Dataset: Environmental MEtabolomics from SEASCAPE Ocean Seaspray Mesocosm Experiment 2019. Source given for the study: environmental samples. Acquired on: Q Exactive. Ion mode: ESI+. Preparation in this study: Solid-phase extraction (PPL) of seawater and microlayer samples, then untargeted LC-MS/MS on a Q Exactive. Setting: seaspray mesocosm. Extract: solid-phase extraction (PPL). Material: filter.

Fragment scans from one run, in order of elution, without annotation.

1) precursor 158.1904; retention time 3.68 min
97.007=4
102.128=6
106.992=3
125.002=11
158.190=100

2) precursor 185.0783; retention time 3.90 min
69.000=2
77.973=2
97.064=3
97.926=2
107.125=2
114.007=2
116.971=2
117.048=2
129.069=3
129.896=2
132.981=2
139.075=2
142.077=2
157.101=4
167.070=2
185.078=100

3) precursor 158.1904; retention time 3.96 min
97.007=4
102.127=5
106.991=2
125.002=11
158.190=100

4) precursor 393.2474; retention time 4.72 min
392.197=2
393.208=11
393.247=100

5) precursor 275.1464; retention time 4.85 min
257.136=100
275.147=85

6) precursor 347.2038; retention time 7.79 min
288.172=4
315.177=40
329.193=100
347.206=58

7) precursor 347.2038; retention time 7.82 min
315.178=36
329.194=100
347.205=62

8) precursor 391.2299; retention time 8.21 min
373.220=100
374.223=16
391.230=43

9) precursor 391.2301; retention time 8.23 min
373.220=100
374.223=17
391.231=43

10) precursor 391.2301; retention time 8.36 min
373.220=100
374.223=16
391.231=42

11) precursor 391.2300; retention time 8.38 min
373.220=100
374.223=16
391.230=43

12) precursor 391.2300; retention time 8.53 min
373.219=100
374.223=15
391.230=44

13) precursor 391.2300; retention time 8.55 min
373.220=100
374.223=14
391.230=43

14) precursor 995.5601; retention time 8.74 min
70.072=3
166.969=2
186.198=2
200.804=2
206.874=2
234.754=2
416.802=2
453.984=2
489.514=2
506.721=3
665.076=2
715.210=2
876.087=2
995.559=100

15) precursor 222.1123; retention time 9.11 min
109.052=10
110.060=7
134.096=21
145.065=5
152.071=5
162.091=51
176.107=23
178.086=29
180.102=100
204.102=12
222.110=81

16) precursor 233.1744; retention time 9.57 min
56.949=8
105.069=13
119.084=14
143.084=12
145.099=21
159.079=16
159.114=16
163.074=9
163.111=9
171.115=8
173.095=25
173.132=27
174.089=21
175.111=28
187.073=12
187.110=24
187.146=11
191.105=11
191.124=16
191.141=26
197.132=8
205.099=12
205.119=12
215.069=11
215.104=21
215.141=25
224.117=100
233.171=27

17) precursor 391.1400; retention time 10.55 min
70.094=2
113.059=4
128.045=2
149.023=56
259.943=2
277.068=25
284.192=3
336.957=3
341.229=3
373.218=7
391.135=100

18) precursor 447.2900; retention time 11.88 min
446.280=62
447.291=100

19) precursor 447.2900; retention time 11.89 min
446.280=59
447.291=100

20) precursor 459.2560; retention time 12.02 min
387.235=100
388.239=16
459.256=44

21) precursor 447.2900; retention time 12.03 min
138.957=2
447.292=100

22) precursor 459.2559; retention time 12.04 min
387.235=100
388.239=17
459.256=44

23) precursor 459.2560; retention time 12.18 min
387.235=100
388.238=15
459.256=42

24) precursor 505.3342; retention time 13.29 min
504.322=21
505.337=100

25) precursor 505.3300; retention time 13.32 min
504.322=35
505.334=100

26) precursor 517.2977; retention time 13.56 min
445.277=100
446.280=15
517.298=47

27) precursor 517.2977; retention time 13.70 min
445.277=100
446.280=14
517.297=48

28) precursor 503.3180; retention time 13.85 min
305.157=13
306.159=1
328.210=1
503.319=100

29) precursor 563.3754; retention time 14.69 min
562.364=13
563.375=100

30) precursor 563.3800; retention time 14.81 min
562.364=41
563.375=100

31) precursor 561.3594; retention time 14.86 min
561.360=100

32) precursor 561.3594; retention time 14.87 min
363.163=1
561.360=100

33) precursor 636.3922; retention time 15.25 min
430.277=100
431.261=6
604.366=20
636.395=21

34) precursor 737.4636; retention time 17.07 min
51.031=2
57.893=2
68.954=2
68.958=2
80.070=2
112.987=2
119.992=2
183.854=3
211.832=2
282.885=2
371.204=8
382.294=3
429.246=8
473.141=2
487.289=5
505.340=3
621.411=4
631.862=2
679.458=15
726.661=3
737.464=100

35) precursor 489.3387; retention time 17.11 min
446.281=1
489.339=100

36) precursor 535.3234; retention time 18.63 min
331.209=100
332.212=9
535.323=80

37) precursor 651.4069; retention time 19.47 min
447.292=100
448.296=15
651.407=61

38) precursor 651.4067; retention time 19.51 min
447.292=100
448.295=10
651.406=57

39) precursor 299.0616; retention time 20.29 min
77.063=51
83.085=50
95.084=82
109.100=91
123.116=91
137.131=79
161.060=81
172.171=51
193.821=51
197.131=100
221.931=55
239.142=57
257.153=80
281.151=70
281.188=90
285.026=89

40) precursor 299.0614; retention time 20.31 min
58.040=45
100.973=42
123.116=70
137.132=52
145.100=58
149.131=76
152.024=40
171.117=43
173.132=76
202.047=48
239.142=64
243.136=44
253.160=48
267.116=46
271.207=50
278.840=41
281.188=72
281.226=100

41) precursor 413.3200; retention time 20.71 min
327.078=3
328.081=14
329.084=28
371.131=2
413.324=100

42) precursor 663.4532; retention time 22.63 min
327.078=5
383.140=28
439.203=83
495.265=100
551.328=5

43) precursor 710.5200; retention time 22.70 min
57.046=4
63.972=4
82.957=4
133.088=4
243.039=5
243.134=4
245.013=4
290.736=4
439.201=11
440.206=31
441.213=22
495.267=18
496.269=81
497.272=100
524.868=4
552.328=16
553.337=26

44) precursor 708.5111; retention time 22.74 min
247.205=8
383.141=5
439.203=35
495.265=100
551.328=21

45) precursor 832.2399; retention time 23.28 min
89.874=5
91.057=38
100.964=5
111.943=5
127.958=5
149.044=21
166.161=6
167.055=50
183.162=5
221.084=14
225.042=29
227.023=11
239.095=64
268.979=17
269.968=6
281.053=12
285.010=34
286.989=9
299.062=100
303.020=22
344.977=25
355.069=33
359.027=48
418.992=19
516.297=5

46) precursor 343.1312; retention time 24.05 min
55.915=7
57.894=5
65.054=7
75.994=6
79.875=7
93.930=7
143.070=7
163.794=7
210.028=7
315.961=7
343.132=100

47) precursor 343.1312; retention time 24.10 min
69.079=5
197.830=5
257.973=5
271.152=11
343.132=100

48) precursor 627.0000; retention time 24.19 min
80.002=5
86.904=6
108.925=6
109.862=5
111.910=7
153.000=18
197.880=6
228.800=6
245.000=28
306.904=7
325.040=7
354.945=11
396.991=32
401.971=6
434.289=7
464.672=7
465.125=23
484.851=6
486.479=5
488.339=6
496.281=7
502.987=21
528.518=9
529.019=12
531.016=100
571.182=7
591.288=7

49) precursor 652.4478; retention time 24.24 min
71.085=5
327.078=18
397.156=67
467.234=100
537.312=73

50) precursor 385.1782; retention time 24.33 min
50.895=3
128.988=4
141.851=4
185.053=4
195.801=4
266.718=4
291.712=4
341.326=4
372.295=4
385.178=100

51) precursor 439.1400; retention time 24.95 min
118.968=8
192.011=8
193.031=9
195.011=19
207.047=14
209.026=9
213.022=8
219.047=14
219.067=15
220.055=46
221.063=94
232.076=12
233.063=41
234.071=100
235.079=25
237.058=15
248.086=21
275.110=13
276.118=17
288.983=11
301.020=12
313.020=27
315.034=9
327.035=9
355.068=10
411.114=21
416.120=13
434.131=30

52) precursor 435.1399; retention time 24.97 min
91.054=6
267.084=6
269.098=6
351.073=5
365.072=4
367.066=14
369.081=34
379.087=5
387.093=8
389.107=36
407.118=100
412.123=25
430.134=16

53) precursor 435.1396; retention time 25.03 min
269.098=6
351.070=6
365.071=6
367.067=16
369.081=49
379.089=6
387.091=6
389.107=34
392.098=6
407.118=100
412.126=17
430.135=11
